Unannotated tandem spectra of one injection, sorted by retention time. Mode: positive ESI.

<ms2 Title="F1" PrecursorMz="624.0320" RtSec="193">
<mz>477.989 540.005 622.029</mz>
<int>51 122 999</int>
</ms2>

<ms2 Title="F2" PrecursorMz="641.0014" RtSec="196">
<mz>107.971 143.996 147.101 240.067 252.273 267.008 276.977 314.872 335.166 337.884 373.963 398.258 441.876 519.006 531.177 538.000 540.005 582.008 599.971 602.020 603.019 619.961</mz>
<int>126 129 115 113 148 142 116 164 116 122 201 116 115 127 113 148 185 137 113 999 454 139</int>
</ms2>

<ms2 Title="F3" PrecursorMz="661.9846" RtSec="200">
<mz>120.030 209.128 289.934 312.928 346.288 351.054 353.000 355.841 411.949 455.999 456.877 468.042 516.134 519.654 602.014 603.030 603.093 608.769 622.027 641.010 657.971 659.974</mz>
<int>148 159 151 143 146 154 206 166 174 164 156 166 176 148 999 420 164 146 154 254 297 242</int>
</ms2>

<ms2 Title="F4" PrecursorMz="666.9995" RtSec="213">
<mz>145.016 218.939 241.968 258.033 270.924 319.194 402.893 435.133 448.983 474.225 476.006 477.978 513.879 526.049 539.998 558.165 583.044 602.021 603.055 622.026 623.021 648.002</mz>
<int>119 90 80 81 80 80 92 98 102 98 84 125 81 98 116 81 86 129 81 999 123 83</int>
</ms2>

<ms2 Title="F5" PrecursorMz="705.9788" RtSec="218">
<mz>116.097 126.058 152.026 284.990 313.277 332.995 359.966 360.415 366.357 374.994 419.145 501.856 529.977 562.013 583.001 643.892 644.004 645.013 666.754 672.185 685.927 705.980</mz>
<int>152 123 121 126 172 132 146 135 121 119 121 128 128 130 159 185 999 159 126 128 121 165</int>
</ms2>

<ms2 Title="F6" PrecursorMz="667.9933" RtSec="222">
<mz>105.127 269.933 278.014 294.119 318.065 343.988 354.938 367.815 382.017 391.142 431.831 455.463 460.136 467.204 475.991 519.133 563.022 574.136 602.018 602.883 622.025 623.033</mz>
<int>98 114 136 114 109 98 109 100 116 119 118 123 105 100 110 118 112 114 123 114 999 416</int>
</ms2>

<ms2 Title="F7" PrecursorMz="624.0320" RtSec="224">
<mz>477.987 540.004 558.014 622.028</mz>
<int>48 123 44 999</int>
</ms2>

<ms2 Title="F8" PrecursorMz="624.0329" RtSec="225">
<mz>477.987 540.005 558.014 622.029</mz>
<int>53 136 42 999</int>
</ms2>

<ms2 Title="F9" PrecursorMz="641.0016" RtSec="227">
<mz>151.067 229.039 251.109 267.054 269.254 278.010 279.235 322.944 328.019 342.820 366.083 375.240 434.652 467.135 468.511 538.001 568.947 582.021 593.244 602.024 612.380 638.361</mz>
<int>123 123 122 157 125 122 111 120 135 112 116 118 122 116 125 142 122 216 114 999 114 123</int>
</ms2>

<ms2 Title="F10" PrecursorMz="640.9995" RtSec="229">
<mz>204.973 255.926 290.006 309.955 331.212 339.061 353.987 416.881 421.917 455.987 485.454 491.120 496.811 520.565 527.801 531.076 554.363 562.027 569.032 582.012 602.021 603.024</mz>
<int>119 108 112 121 121 110 135 119 133 167 162 110 110 128 114 124 123 146 112 276 999 121</int>
</ms2>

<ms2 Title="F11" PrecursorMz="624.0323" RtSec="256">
<mz>477.988 540.004 622.028</mz>
<int>53 106 999</int>
</ms2>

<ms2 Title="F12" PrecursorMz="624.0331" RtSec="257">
<mz>477.988 540.005 622.029</mz>
<int>48 116 999</int>
</ms2>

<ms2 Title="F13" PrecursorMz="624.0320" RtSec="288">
<mz>477.988 540.004 558.014 622.028</mz>
<int>55 122 46 999</int>
</ms2>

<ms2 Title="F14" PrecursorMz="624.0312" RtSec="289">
<mz>477.988 540.005 558.014 622.029</mz>
<int>57 123 47 999</int>
</ms2>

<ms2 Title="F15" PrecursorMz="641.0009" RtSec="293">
<mz>135.113 236.955 248.841 250.908 292.958 313.220 370.164 386.787 390.934 393.978 449.974 455.387 455.978 472.059 487.335 540.005 579.924 582.011 583.020 602.019 622.104 624.034</mz>
<int>182 184 159 151 149 161 164 174 146 166 164 151 256 156 166 156 146 218 172 999 156 177</int>
</ms2>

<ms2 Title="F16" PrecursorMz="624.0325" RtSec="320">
<mz>477.988 540.005 558.015 622.029</mz>
<int>49 129 40 999</int>
</ms2>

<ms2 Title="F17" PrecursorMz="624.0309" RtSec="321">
<mz>477.987 540.004 622.029</mz>
<int>49 129 999</int>
</ms2>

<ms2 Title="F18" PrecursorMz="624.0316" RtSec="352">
<mz>477.987 540.004 558.014 622.028</mz>
<int>47 122 51 999</int>
</ms2>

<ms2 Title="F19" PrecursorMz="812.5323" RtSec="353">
<mz>95.083 183.901 184.072 193.064 207.996 220.003 260.071 281.155 292.044 323.166 341.313 394.254 394.882 431.786 459.332 588.158 605.553 622.023 627.539 631.572 638.181 732.118</mz>
<int>91 102 999 86 150 94 134 97 83 94 90 87 91 81 96 86 152 94 125 89 86 94</int>
</ms2>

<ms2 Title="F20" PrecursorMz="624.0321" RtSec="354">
<mz>477.988 540.005 558.014 622.029</mz>
<int>60 132 43 999</int>
</ms2>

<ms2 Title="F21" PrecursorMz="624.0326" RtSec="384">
<mz>477.988 540.005 622.029</mz>
<int>62 131 999</int>
</ms2>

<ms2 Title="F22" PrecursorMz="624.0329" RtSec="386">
<mz>477.988 540.006 622.029</mz>
<int>57 126 999</int>
</ms2>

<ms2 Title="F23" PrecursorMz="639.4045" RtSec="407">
<mz>121.102 138.055 184.075 186.088 199.087 264.265 284.917 300.905 336.117 352.176 367.198 414.746 422.207 423.781 434.114 438.187 457.974 517.514 540.025 583.160 602.024 639.405</mz>
<int>84 90 150 90 98 96 89 82 93 92 96 93 107 123 95 100 82 96 92 106 122 999</int>
</ms2>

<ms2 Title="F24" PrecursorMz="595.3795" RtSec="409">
<mz>111.050 149.024 173.858 184.074 214.108 249.917 257.845 264.200 287.972 298.057 317.112 317.173 320.218 345.124 442.834 460.343 461.072 474.797 478.334 488.104 527.313 595.382</mz>
<int>113 199 144 158 118 120 120 126 140 124 229 128 113 113 118 113 134 128 111 128 113 999</int>
</ms2>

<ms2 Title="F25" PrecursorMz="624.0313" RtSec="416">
<mz>477.988 540.004 558.014 622.028</mz>
<int>58 138 49 999</int>
</ms2>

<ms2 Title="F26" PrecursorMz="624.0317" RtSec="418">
<mz>477.988 540.005 558.015 622.028</mz>
<int>60 123 53 999</int>
</ms2>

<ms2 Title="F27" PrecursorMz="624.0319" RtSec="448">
<mz>477.988 540.005 558.015 622.029</mz>
<int>62 136 46 999</int>
</ms2>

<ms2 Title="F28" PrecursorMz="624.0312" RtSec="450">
<mz>393.969 477.987 540.005 622.029</mz>
<int>45 54 133 999</int>
</ms2>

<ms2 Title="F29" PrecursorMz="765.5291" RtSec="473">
<mz>184.071 185.075 219.128 264.278 267.158 267.259 284.981 285.171 303.184 330.779 341.309 342.305 344.977 386.225 390.271 423.961 454.832 476.922 579.527 703.374 762.583 765.534</mz>
<int>999 132 97 82 159 79 94 107 94 82 82 87 79 79 90 90 80 90 101 106 88 419</int>
</ms2>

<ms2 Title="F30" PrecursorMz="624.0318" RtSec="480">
<mz>477.988 540.004 558.014 622.028</mz>
<int>61 136 54 999</int>
</ms2>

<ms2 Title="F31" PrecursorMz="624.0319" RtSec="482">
<mz>477.988 540.004 558.015 622.028</mz>
<int>55 121 43 999</int>
</ms2>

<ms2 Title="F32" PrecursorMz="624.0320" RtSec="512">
<mz>477.989 540.004 558.016 622.028</mz>
<int>64 132 49 999</int>
</ms2>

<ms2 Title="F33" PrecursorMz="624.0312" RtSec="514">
<mz>477.988 540.005 558.015 622.028</mz>
<int>58 127 52 999</int>
</ms2>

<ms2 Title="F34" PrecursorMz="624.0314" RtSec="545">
<mz>477.987 540.005 558.013 622.028</mz>
<int>59 122 47 999</int>
</ms2>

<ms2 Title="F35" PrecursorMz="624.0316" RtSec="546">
<mz>393.970 477.987 540.004 558.014 622.028</mz>
<int>47 62 138 47 999</int>
</ms2>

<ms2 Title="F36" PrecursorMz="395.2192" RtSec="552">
<mz>124.998 145.017 155.001 160.989 170.992 173.007 174.990 184.073 184.985 185.011 185.080 187.006 189.005 190.998 199.024 209.081 243.085 264.269 265.275 313.165 314.168 333.171</mz>
<int>154 130 97 111 305 219 219 999 172 117 156 131 169 114 184 139 103 921 145 141 139 108</int>
</ms2>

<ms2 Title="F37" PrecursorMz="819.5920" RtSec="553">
<mz>95.082 109.102 184.072 185.076 186.077 247.238 265.251 266.261 339.890 352.283 369.333 605.543 631.563 632.573 633.578 634.582 635.579</mz>
<int>51 54 999 175 60 52 63 45 49 151 65 63 147 118 722 250 99</int>
</ms2>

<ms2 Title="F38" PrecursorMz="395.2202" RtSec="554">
<mz>124.998 142.996 143.017 153.021 156.978 158.996 170.995 173.008 174.989 184.073 184.983 185.012 187.026 187.982 189.007 195.063 203.021 209.083 217.035 264.268 265.269 313.159</mz>
<int>142 170 136 114 145 250 164 201 125 999 343 188 161 116 116 114 114 112 115 654 125 170</int>
</ms2>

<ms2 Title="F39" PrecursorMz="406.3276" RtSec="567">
<mz>124.999 135.153 184.072 185.074 187.031 252.056 262.249 264.268 265.269 281.142 292.299 360.321 406.331</mz>
<int>204 65 999 64 43 49 54 472 222 42 45 52 54</int>
</ms2>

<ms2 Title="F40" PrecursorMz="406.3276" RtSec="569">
<mz>98.980 124.999 166.061 174.992 184.073 185.072 264.268 265.272 266.285 345.191 360.320 406.333</mz>
<int>50 102 49 46 999 61 537 163 43 43 135 56</int>
</ms2>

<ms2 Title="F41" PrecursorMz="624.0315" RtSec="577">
<mz>475.993 477.988 540.005 558.016 622.029</mz>
<int>43 57 121 44 999</int>
</ms2>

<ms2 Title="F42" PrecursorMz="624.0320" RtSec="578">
<mz>477.988 540.005 558.016 622.029</mz>
<int>57 128 44 999</int>
</ms2>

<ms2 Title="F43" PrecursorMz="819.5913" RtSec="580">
<mz>137.133 184.072 185.075 186.078 247.245 265.256 339.286 352.282 369.338 631.560 632.566 633.579 634.582 635.588</mz>
<int>41 999 193 69 40 56 70 68 57 122 117 606 333 91</int>
</ms2>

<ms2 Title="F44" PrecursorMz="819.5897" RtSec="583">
<mz>184.073 185.074 186.076 265.250 352.280 369.335 449.303 631.563 632.564 633.580 634.585 635.585</mz>
<int>999 179 101 59 105 91 42 155 65 616 329 84</int>
</ms2>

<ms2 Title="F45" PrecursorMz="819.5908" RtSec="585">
<mz>125.000 155.009 184.072 185.077 186.076 265.251 295.299 339.286 352.280 369.333 631.567 632.569 633.580 634.584 635.586</mz>
<int>70 51 999 152 90 70 41 42 70 42 71 57 551 320 96</int>
</ms2>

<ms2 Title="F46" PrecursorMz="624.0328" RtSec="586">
<mz>393.969 477.988 540.005 558.014 622.028</mz>
<int>41 57 140 45 999</int>
</ms2>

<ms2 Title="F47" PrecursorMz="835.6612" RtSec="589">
<mz>184.073 184.106 186.076 203.042 207.995 361.269 419.871 563.929 571.417 578.544 580.705 582.119 591.553 633.571 646.666 652.596 654.599 695.587 776.588 776.695 778.607 835.667</mz>
<int>999 154 114 76 160 121 72 66 84 74 72 69 67 70 79 151 132 74 217 68 67 168</int>
</ms2>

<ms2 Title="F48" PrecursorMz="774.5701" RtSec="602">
<mz>97.066 135.114 155.008 168.070 184.072 211.247 247.240 264.268 310.312 337.269 338.304 339.289 340.296 419.264 437.293 591.534 591.568 631.563 632.567 633.580 634.582 772.609</mz>
<int>86 139 155 89 999 94 140 114 91 141 110 507 152 89 88 105 89 288 125 262 135 95</int>
</ms2>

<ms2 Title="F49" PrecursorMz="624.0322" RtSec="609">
<mz>477.987 540.004 558.014 622.028</mz>
<int>66 147 42 999</int>
</ms2>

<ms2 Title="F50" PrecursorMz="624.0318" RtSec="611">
<mz>477.988 540.004 558.014 622.029</mz>
<int>51 142 45 999</int>
</ms2>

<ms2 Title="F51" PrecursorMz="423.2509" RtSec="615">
<mz>140.001 142.998 145.014 157.011 158.994 162.966 170.993 173.010 174.990 176.985 181.050 183.046 184.985 185.010 186.983 189.007 198.999 199.025 217.047 269.108 341.195 359.204</mz>
<int>302 232 260 227 529 217 417 482 999 244 244 188 445 797 219 412 407 360 214 230 334 372</int>
</ms2>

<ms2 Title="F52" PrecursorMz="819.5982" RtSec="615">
<mz>125.001 184.074 185.078 186.078 265.253 352.287 633.584 634.589 635.593</mz>
<int>41 999 181 48 54 46 402 197 68</int>
</ms2>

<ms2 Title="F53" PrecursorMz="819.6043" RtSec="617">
<mz>184.075 185.078 186.079 339.292 352.289 633.589 634.594 635.595</mz>
<int>999 127 61 45 41 337 152 65</int>
</ms2>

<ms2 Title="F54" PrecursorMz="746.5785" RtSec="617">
<mz>184.075 185.078 237.136 265.257 292.300 308.296 310.313 339.291 341.306 342.057 427.307 526.277 603.544 605.557 606.561</mz>
<int>999 41 42 55 52 63 42 58 48 47 42 41 112 433 239</int>
</ms2>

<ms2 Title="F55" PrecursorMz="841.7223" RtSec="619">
<mz>184.075 185.078 208.000 265.256 657.588 659.603 660.606</mz>
<int>999 95 90 47 67 203 107</int>
</ms2>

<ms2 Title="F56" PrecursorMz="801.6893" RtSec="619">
<mz>184.075 185.077 605.552 619.574 659.604 660.602</mz>
<int>999 49 177 45 135 75</int>
</ms2>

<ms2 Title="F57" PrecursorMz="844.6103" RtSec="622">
<mz>124.998 184.074 184.106 185.078 207.998 265.251 321.316 339.288 352.286 657.593 658.583 659.600 660.603 661.612 662.616 842.662</mz>
<int>101 999 45 63 65 57 107 82 62 52 59 543 206 123 64 58</int>
</ms2>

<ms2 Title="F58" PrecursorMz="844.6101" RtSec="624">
<mz>126.057 184.074 185.077 186.080 265.252 580.533 633.579 657.582 658.586 659.600 660.606 661.610 842.667</mz>
<int>40 999 90 44 82 41 55 91 44 515 214 67 41</int>
</ms2>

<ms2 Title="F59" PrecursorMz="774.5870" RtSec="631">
<mz>121.099 122.104 123.113 135.115 184.072 185.077 204.083 264.270 336.002 338.300 339.289 340.294 366.139 522.636 591.532 591.574 619.549 631.562 633.579 634.581 712.826 741.253</mz>
<int>61 67 90 125 999 132 95 78 66 151 594 87 89 66 67 99 73 62 315 134 72 71</int>
</ms2>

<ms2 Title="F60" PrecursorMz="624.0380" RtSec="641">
<mz>477.993 540.009 558.020 622.034</mz>
<int>53 133 48 999</int>
</ms2>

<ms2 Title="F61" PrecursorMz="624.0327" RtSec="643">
<mz>477.988 540.004 558.015 622.028</mz>
<int>61 142 45 999</int>
</ms2>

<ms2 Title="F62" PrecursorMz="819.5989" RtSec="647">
<mz>184.074 185.078 265.254 633.584 634.587 635.596</mz>
<int>999 179 45 464 208 52</int>
</ms2>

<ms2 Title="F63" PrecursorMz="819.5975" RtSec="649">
<mz>184.074 185.078 186.079 633.583 634.587 635.594</mz>
<int>999 94 45 371 170 52</int>
</ms2>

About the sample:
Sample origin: Homo sapiens
MS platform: maXis
Method: organic extract, maXis
Material: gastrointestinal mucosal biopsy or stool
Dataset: Human dataset
Keywords: Human, Gastrointestinal tract
Accession: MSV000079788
